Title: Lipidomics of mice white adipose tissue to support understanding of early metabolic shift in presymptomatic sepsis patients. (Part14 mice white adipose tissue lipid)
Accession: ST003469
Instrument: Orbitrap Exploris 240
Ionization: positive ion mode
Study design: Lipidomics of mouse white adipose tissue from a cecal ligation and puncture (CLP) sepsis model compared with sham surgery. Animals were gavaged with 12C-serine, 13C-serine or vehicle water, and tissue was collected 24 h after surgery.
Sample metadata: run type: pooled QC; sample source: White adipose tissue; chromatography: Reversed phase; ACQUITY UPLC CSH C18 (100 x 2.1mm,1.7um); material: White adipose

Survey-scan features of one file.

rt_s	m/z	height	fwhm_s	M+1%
33	221.170	3.6e6	2	-
33	241.215	2.0e6	3	-
33	265.196	1.2e6	2	-
34	768.537	3.4e6	3	47
34	521.335	2.1e6	3	35
34	362.759	2.1e6	3	-
34	256.850	2.1e6	3	35
34	441.332	1.4e6	3	27
34	235.185	1.4e6	3	17
34	469.364	1.1e6	3	34
34	315.204	8.2e5	3	-
34	406.786	7.2e5	3	-
34	322.212	5.9e5	3	-
34	302.196	3.9e6	3	14
34	346.222	2.7e6	3	-
34	520.332	1.8e6	3	-
34	564.359	1.7e6	3	-
34	246.206	1.5e6	3	-
34	608.385	1.5e6	3	21
34	652.411	1.2e6	3	31
34	239.248	1.1e6	3	-
34	629.401	9.8e5	3	31
34	696.437	6.6e5	3	41
35	432.280	1.6e6	2	-
35	476.306	1.6e6	2	-
35	388.254	1.6e6	2	18
35	344.228	1.1e6	2	-
35	327.201	7.1e5	2	-
37	241.094	5.0e6	6	-
37	882.569	4.1e6	3	-
37	441.788	3.6e6	6	-
37	227.449	3.3e6	6	-
38	583.377	2.6e6	7	-
40	384.296	1.6e6	3	-
41	713.422	6.6e6	6	47
41	344.207	2.2e6	5	-
41	504.093	1.8e6	3	-
42	348.201	1.7e6	3	-
43	439.101	2.4e6	3	-
43	996.601	1.7e6	8	-
43	627.385	1.0e6	6	-
43	613.351	5.9e6	4	37
43	268.999	3.7e6	5	-
43	308.028	2.5e6	4	-
43	299.061	2.2e6	3	-
44	421.317	2.4e6	3	-
44	297.133	1.1e6	5	-
45	437.193	7.9e6	5	27
45	477.380	3.4e6	3	-
45	219.095	3.1e6	5	-
45	619.284	2.8e6	3	-
45	635.315	1.6e6	3	-
45	463.364	1.2e6	4	-
45	299.121	6.4e6	4	22
45	502.316	5.6e6	5	40
45	446.254	5.1e6	3	20
45	516.332	4.4e6	3	36
45	486.266	1.6e6	5	-
46	473.264	2.2e6	5	-
46	514.297	2.2e6	5	-
46	680.293	1.4e6	3	-
46	472.290	1.2e6	5	-
46	441.208	1.1e6	3	-
46	388.394	1.0e6	5	-
47	223.064	4.0e6	5	-
47	736.355	2.7e6	4	63
47	208.072	1.7e6	3	-
47	516.295	1.2e6	3	-
47	498.804	2.5e6	5	-
47	640.393	1.3e6	3	-
47	540.363	1.0e6	4	-
48	228.269	5.0e6	4	23
48	348.181	1.3e6	3	-
48	458.289	1.0e6	3	-
48	483.646	8.4e5	3	-
48	238.114	6.6e5	5	-
48	272.258	7.4e5	3	-
49	219.187	2.6e6	3	-
49	499.304	9.2e5	4	-
49	429.227	6.9e5	3	-
50	390.219	4.6e6	3	21
50	214.253	2.3e6	3	-
50	436.149	1.8e6	4	33
50	317.130	5.9e5	3	-
50	301.285	5.8e5	2	-
50	373.081	1.4e6	6	31
51	472.307	1.1e6	3	25
52	245.111	6.3e6	3	14
52	288.290	1.2e6	6	-
52	307.032	9.8e5	4	-
52	452.322	8.3e5	3	19
52	533.286	6.9e5	4	31
53	470.290	4.3e6	4	30
53	567.364	2.0e6	4	37
53	414.228	1.0e6	3	-
53	748.542	9.9e5	5	40
53	304.300	7.9e5	4	16
53	792.568	6.1e5	4	51
53	442.259	5.9e5	4	26
53	578.039	5.8e5	9	100
